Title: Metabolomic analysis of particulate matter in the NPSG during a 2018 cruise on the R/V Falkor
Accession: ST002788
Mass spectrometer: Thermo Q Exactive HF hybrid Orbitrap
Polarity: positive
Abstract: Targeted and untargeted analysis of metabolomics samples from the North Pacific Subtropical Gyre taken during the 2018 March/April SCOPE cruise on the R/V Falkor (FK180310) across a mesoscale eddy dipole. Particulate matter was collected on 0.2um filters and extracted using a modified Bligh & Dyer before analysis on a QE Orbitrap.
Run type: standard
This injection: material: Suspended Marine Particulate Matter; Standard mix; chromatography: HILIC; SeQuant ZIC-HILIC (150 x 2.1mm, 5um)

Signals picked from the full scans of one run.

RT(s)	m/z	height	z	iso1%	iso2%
390	96.056	4.3e4	-	-	-
391	131.070	9.6e4	-	-	-
391	396.037	9.1e4	-	-	-
391	226.107	7.4e4	-	-	-
391	232.119	7.2e4	-	-	-
391	178.123	7.0e4	-	-	-
391	244.105	7.0e4	-	-	-
391	278.211	6.6e4	-	-	-
391	183.160	5.7e4	-	-	-
391	424.254	5.5e4	-	-	-
391	173.117	5.3e4	-	-	-
391	316.212	5.2e4	-	-	-
391	304.212	5.1e4	-	-	-
391	239.985	4.9e4	-	-	-
391	191.107	4.9e4	-	-	-
391	288.144	4.8e4	-	-	-
391	172.133	4.1e4	-	-	-
392	172.097	8.5e4	-	-	-
392	444.867	7.5e4	-	-	-
392	354.939	6.9e4	-	-	-
392	280.176	6.1e4	-	-	-
392	147.117	5.9e4	-	-	-
392	85.077	5.7e4	-	-	-
392	335.189	5.6e4	-	-	-
392	207.124	5.5e4	-	-	-
392	244.191	5.4e4	-	-	-
392	294.155	5.3e4	-	-	-
392	284.294	5.2e4	-	-	-
392	408.259	5.1e4	-	-	-
392	107.049	4.7e4	-	-	-
392	179.143	4.7e4	-	-	-
392	318.155	4.1e4	-	-	-
392	244.934	3.5e4	-	-	-
393	154.086	1.1e5	-	-	-
393	204.878	8.1e4	-	-	-
393	112.084	5.9e4	-	-	-
393	223.096	5.9e4	-	-	-
393	331.175	5.3e4	-	-	-
393	224.128	4.9e4	-	-	-
394	166.098	1.1e5	-	-	-
394	267.159	1.1e5	-	-	-
394	203.372	9.6e4	-	-	-
394	240.142	8.5e4	-	-	-
394	101.108	8.1e4	-	-	-
394	241.107	8.0e4	-	-	-
394	169.050	7.6e4	-	-	-
394	227.315	7.4e4	-	-	-
394	88.040	7.3e4	-	-	-
394	138.066	7.0e4	-	-	-
394	247.167	7.0e4	-	-	-
394	114.066	6.7e4	-	-	-
394	163.112	6.6e4	-	-	-
394	315.180	6.4e4	-	-	-
394	126.103	6.2e4	-	-	-
394	410.238	6.2e4	-	-	-
394	83.050	6.0e4	-	-	-
394	97.040	5.3e4	-	-	-
394	303.959	5.3e4	-	-	-
394	378.249	4.8e4	-	-	-
394	148.097	4.6e4	-	-	-
394	143.030	4.1e4	-	-	-
395	167.037	8.4e4	-	-	-
395	306.155	7.9e4	-	-	-
395	106.065	4.8e4	-	-	-
395	106.050	4.5e4	-	-	-
396	251.127	6.8e4	-	-	-
396	360.238	5.4e4	-	-	-
396	136.022	5.0e4	-	-	-
396	234.918	4.8e4	-	-	-
396	320.170	8.6e4	-	-	-
396	273.170	6.0e4	-	-	-
396	199.092	5.5e4	-	-	-
396	126.055	5.3e4	-	-	-
396	125.090	5.2e4	-	-	-
396	166.083	5.0e4	-	-	-
396	251.164	4.4e4	-	-	-
397	165.062	8.3e4	-	-	-
397	207.131	8.1e4	-	-	-
397	245.139	6.6e4	-	-	-
397	137.071	5.5e4	-	-	-
397	214.107	4.9e4	-	-	-
398	163.075	6.3e4	-	-	-
398	239.164	6.1e4	-	-	-
398	292.139	6.1e4	-	-	-
398	177.091	5.2e4	-	-	-
399	364.197	9.8e4	-	-	-
399	269.175	7.5e4	-	-	-
399	210.113	6.2e4	-	-	-
399	327.180	5.0e4	-	-	-
399	145.979	4.5e4	-	-	-
400	352.197	9.5e4	-	-	-
400	442.869	7.0e4	-	-	-
400	259.118	6.5e4	-	-	-
400	360.202	6.4e4	-	-	-
400	136.076	5.7e4	-	-	-
400	153.127	5.2e4	-	-	-
400	332.170	5.2e4	-	-	-
400	297.169	4.9e4	-	-	-
400	149.060	4.7e4	-	-	-
400	434.239	4.6e4	-	-	-
401	196.133	7.1e4	-	-	-
401	316.175	6.8e4	-	-	-
401	191.107	6.4e4	-	-	-
401	100.040	6.1e4	-	-	-
401	390.212	6.1e4	-	-	-
401	216.123	5.7e4	-	-	-
401	294.191	5.4e4	-	-	-
401	183.160	5.4e4	-	-	-
401	294.115	5.3e4	-	-	-
401	390.248	4.9e4	-	-	-
401	108.056	4.8e4	-	-	-
401	199.133	4.7e4	-	-	-
401	193.134	4.5e4	-	-	-
402	277.151	1.1e5	-	-	-
402	235.090	6.8e4	-	-	-
402	266.160	6.0e4	-	-	-
403	290.269	5.6e4	-	-	-
403	130.967	4.8e4	-	-	-
403	346.186	4.4e4	-	-	-
403	203.091	4.4e4	-	-	-
404	153.074	7.1e4	-	-	-
404	69.071	6.2e4	-	-	-
405	178.083	8.5e4	-	-	-
405	251.128	5.4e4	-	-	-
405	227.212	5.2e4	-	-	-
405	127.062	5.1e4	-	-	-
405	370.963	5.1e4	-	-	-
405	284.295	5.0e4	-	-	-
405	107.049	4.5e4	-	-	-
406	220.118	5.8e4	-	-	-
407	222.072	7.7e4	-	-	-
407	158.154	7.0e4	-	-	-
407	119.016	6.6e4	-	-	-
407	138.066	6.3e4	-	-	-
407	209.154	5.8e4	-	-	-
407	338.217	5.4e4	-	-	-
407	280.175	4.7e4	-	-	-
407	142.123	4.3e4	-	-	-
407	154.098	3.5e4	-	-	-
408	148.087	5.0e4	-	-	-
408	142.086	4.7e4	-	-	-
408	186.160	4.3e4	-	-	-
408	357.190	3.6e4	-	-	-
408	168.102	6.4e4	-	-	-
408	287.149	4.2e4	-	-	-
408	214.108	4.2e4	-	-	-
409	83.050	4.4e4	-	-	-
410	244.118	4.4e4	-	-	-
411	85.077	5.3e4	-	-	-
411	150.103	4.2e4	-	-	-
411	224.128	3.8e4	-	-	-
412	137.082	4.4e4	-	-	-
413	160.097	5.2e4	-	-	-
413	313.165	5.0e4	-	-	-
413	147.117	4.6e4	-	-	-
413	221.117	3.8e4	-	-	-
414	106.066	5.1e4	-	-	-
414	184.097	4.2e4	-	-	-
414	102.067	3.9e4	-	-	-
414	199.133	3.8e4	-	-	-
415	177.091	5.0e4	-	-	-
415	272.149	4.5e4	-	-	-
416	179.143	4.4e4	-	-	-
416	207.138	3.8e4	-	-	-
416	338.181	3.5e4	-	-	-
416	136.076	3.4e4	-	-	-
417	390.212	5.0e4	-	-	-
418	105.045	5.1e4	-	-	-
418	218.103	4.5e4	-	-	-
418	335.189	4.4e4	-	-	-
418	285.133	3.9e4	-	-	-
418	239.164	3.8e4	-	-	-
419	167.154	5.6e4	-	-	-
419	127.050	3.9e4	-	-	-
419	143.107	3.4e4	-	-	-
419	137.060	4.7e4	-	-	-
419	244.191	4.2e4	-	-	-
419	143.070	3.9e4	-	-	-
419	116.002	3.9e4	-	-	-
420	127.062	5.7e4	-	-	-
420	96.056	5.7e4	-	-	-
420	112.062	4.7e4	-	-	-
420	256.263	4.5e4	-	-	-
420	142.123	3.4e4	-	-	-
420	138.099	3.3e4	-	-	-
421	119.086	1.1e5	-	-	-
421	229.107	6.8e4	-	-	-
421	151.058	4.4e4	-	-	-
421	226.144	4.1e4	-	-	-
421	83.050	3.8e4	-	-	-
421	182.024	3.7e4	-	-	-
421	89.060	3.6e4	-	-	-
423	87.027	7.0e4	-	-	-
423	149.060	4.7e4	-	-	-
423	352.233	4.3e4	-	-	-
423	316.175	4.0e4	-	-	-
423	134.118	3.7e4	-	-	-
424	102.055	9.9e4	-	-	-
424	275.099	8.9e4	-	-	-
424	126.078	7.1e4	-	-	-
